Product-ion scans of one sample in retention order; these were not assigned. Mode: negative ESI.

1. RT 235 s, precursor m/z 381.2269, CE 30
mz        INTENSITY
381.2279  100
301.1434  6
345.2267  2
343.2094  2
80.9650   2
199.0980  1
299.1874  1
301.0717  1
79.9573   1
335.2246  1
255.1120  1
302.1475  1
127.8702  1

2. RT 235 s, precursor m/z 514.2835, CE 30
mz        INTENSITY
514.2820  100
514.4825  1
514.0790  1
514.4434  1
513.2722  1

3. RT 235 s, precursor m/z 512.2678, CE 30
mz        INTENSITY
512.2670  100
56.9196   4

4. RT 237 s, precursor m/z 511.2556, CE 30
mz        INTENSITY
511.2549  100
283.2634  2
56.9196   1
80.9653   1
87.0090   1
152.9958  1
331.1899  1
154.0624  1

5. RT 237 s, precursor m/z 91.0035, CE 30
mz        INTENSITY
44.9981   100

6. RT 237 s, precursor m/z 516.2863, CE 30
mz        INTENSITY
516.2841  100
515.2864  12
516.4875  1
516.0792  1

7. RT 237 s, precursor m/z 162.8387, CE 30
mz        INTENSITY
162.8387  100
91.0552   2
119.0498  1
73.0293   1
59.0138   1

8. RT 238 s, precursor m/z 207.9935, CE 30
mz        INTENSITY
79.9572   100
168.0155  80
207.9939  24
199.0070  18
96.9598   14
127.8701  12
121.0294  9
200.9860  9
125.8732  7
137.0241  6
163.8468  5
80.9651   5
101.9407  4
145.9314  3
117.9350  3
162.0478  2
166.0611  2
144.8900  2

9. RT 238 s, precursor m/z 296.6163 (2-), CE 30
mz        INTENSITY
296.6159  100
96.9599   4
496.2734  3
497.2789  1
495.2485  1
79.9572   1

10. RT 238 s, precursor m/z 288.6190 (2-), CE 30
mz        INTENSITY
288.6189  100
96.9599   4
80.9650   4
120.0121  4
480.2769  3
79.9574   3
199.0258  1
159.0660  1
197.1183  1
79.8867   1
88.4763   1
92.4329   1
68.2890   1
86.4046   1
154.4737  1
81.3671   1
85.0294   1

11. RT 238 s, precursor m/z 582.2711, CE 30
mz        INTENSITY
514.2831  100
515.2889  5
377.1971  2

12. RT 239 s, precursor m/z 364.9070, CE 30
mz        INTENSITY
160.8418  100
285.1143  89
125.8731  62
283.0608  22
284.0649  22
285.0728  21
80.9652   10
335.1864  9
284.9409  7
241.1236  6
79.9576   6
124.0072  5
96.9601   5
167.8718  3
267.1021  3
352.9408  2

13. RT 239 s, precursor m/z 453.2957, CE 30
mz        INTENSITY
435.2889  100
140.0116  76
145.0979  62
307.1904  60
80.9652   58
407.2784  48
78.9589   28
79.9575   19
61.9881   18
392.1875  18
124.0072  17
152.9959  16
148.0202  14
50.0089   13
125.8735  13
100.9011  12

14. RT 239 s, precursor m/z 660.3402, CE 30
mz        INTENSITY
660.3401  100
568.1989  2
171.0059  1
152.9953  1

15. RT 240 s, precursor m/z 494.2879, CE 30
mz        INTENSITY
494.2917  100
168.0428  22
405.2034  17
122.9850  12
78.9588   11
435.2141  10
182.0583  7
391.1873  5
54.9219   4
80.9655   3
140.9954  2
423.2173  2
394.2020  1
308.1609  1
153.9604  1
152.9970  1
159.9904  1

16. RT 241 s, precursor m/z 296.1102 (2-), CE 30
mz        INTENSITY
296.1102  100
96.9599   39
494.2514  26
496.2720  16
98.9557   6
79.9573   6
495.2559  6
492.2426  6
493.2440  3

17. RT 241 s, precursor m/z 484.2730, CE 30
mz        INTENSITY
484.2722  100
171.0059  1
392.1906  1
152.9955  1

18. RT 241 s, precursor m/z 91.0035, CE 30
mz        INTENSITY
44.9981   100

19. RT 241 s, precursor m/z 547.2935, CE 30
mz        INTENSITY
547.2929  100
60.8115   4

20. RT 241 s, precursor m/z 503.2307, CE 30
mz        INTENSITY
503.2255  100
55.9154   5
96.9602   3
190.0530  2
80.9647   1
432.0966  1
55.9229   1
421.3063  1
473.2924  1
125.8732  1
61.9239   1
191.0563  1
400.3495  1

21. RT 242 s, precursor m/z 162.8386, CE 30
mz        INTENSITY
162.8388  100
91.0554   2
119.0502  1
59.0137   1

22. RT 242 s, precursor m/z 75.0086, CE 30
mz        INTENSITY
75.0086   100
72.9930   1

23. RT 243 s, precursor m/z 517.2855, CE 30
mz        INTENSITY
517.2858  100
516.2856  21
517.4888  1
517.0834  1

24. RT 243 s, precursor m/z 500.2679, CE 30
mz        INTENSITY
500.2682  100
55.5864   4
61.9883   3
80.9652   1

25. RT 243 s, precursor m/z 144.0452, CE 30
mz        INTENSITY
144.0450  100
100.9334  1

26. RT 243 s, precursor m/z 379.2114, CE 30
mz        INTENSITY
379.2111  100
253.1341  56
80.9651   7
254.1367  2
343.2115  2
299.0572  2
321.0453  1
297.1235  1

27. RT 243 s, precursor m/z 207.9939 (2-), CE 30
mz        INTENSITY
79.9573   100
168.0155  80
207.9940  48
336.0302  35
199.0068  15
168.5170  14
96.9597   11
127.8699  10
200.9861  9
337.0341  8
256.0743  7
163.8466  7
319.1937  6
125.8737  5
121.0295  5
145.9304  4
162.8396  4
117.9356  4

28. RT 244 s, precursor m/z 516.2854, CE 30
mz        INTENSITY
516.2855  100
473.2899  55
425.2672  20
413.2676  7
473.3767  3
474.2920  3
80.9646   2
443.2802  2
481.3170  2
303.7007  1
134.8528  1
79.9577   1
232.2596  1
79.0167   1
92.1061   1
89.0031   1
96.9595   1

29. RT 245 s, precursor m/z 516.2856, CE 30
mz        INTENSITY
516.2852  100
473.2897  76
425.2675  26
413.2683  8
443.2794  6
397.2723  3
80.9651   3
474.2946  2
61.9883   2
455.2773  2
125.8731  2
111.0093  2

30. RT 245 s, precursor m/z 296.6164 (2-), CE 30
mz        INTENSITY
296.6156  100
96.9599   4
496.2723  3
495.2600  1
497.2780  1
494.2523  1

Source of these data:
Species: Mus musculus
Mass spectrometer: Thermo Orbitrap Exploris 120
Study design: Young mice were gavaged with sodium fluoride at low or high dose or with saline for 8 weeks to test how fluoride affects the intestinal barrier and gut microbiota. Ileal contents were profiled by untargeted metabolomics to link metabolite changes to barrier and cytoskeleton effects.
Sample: extract: 80% methanol-water; strain: C57BL/6J; treatment: sodium fluoride (gavage); time: 8 weeks; material: ileal contents; dose: 12 mg/kg
Dataset: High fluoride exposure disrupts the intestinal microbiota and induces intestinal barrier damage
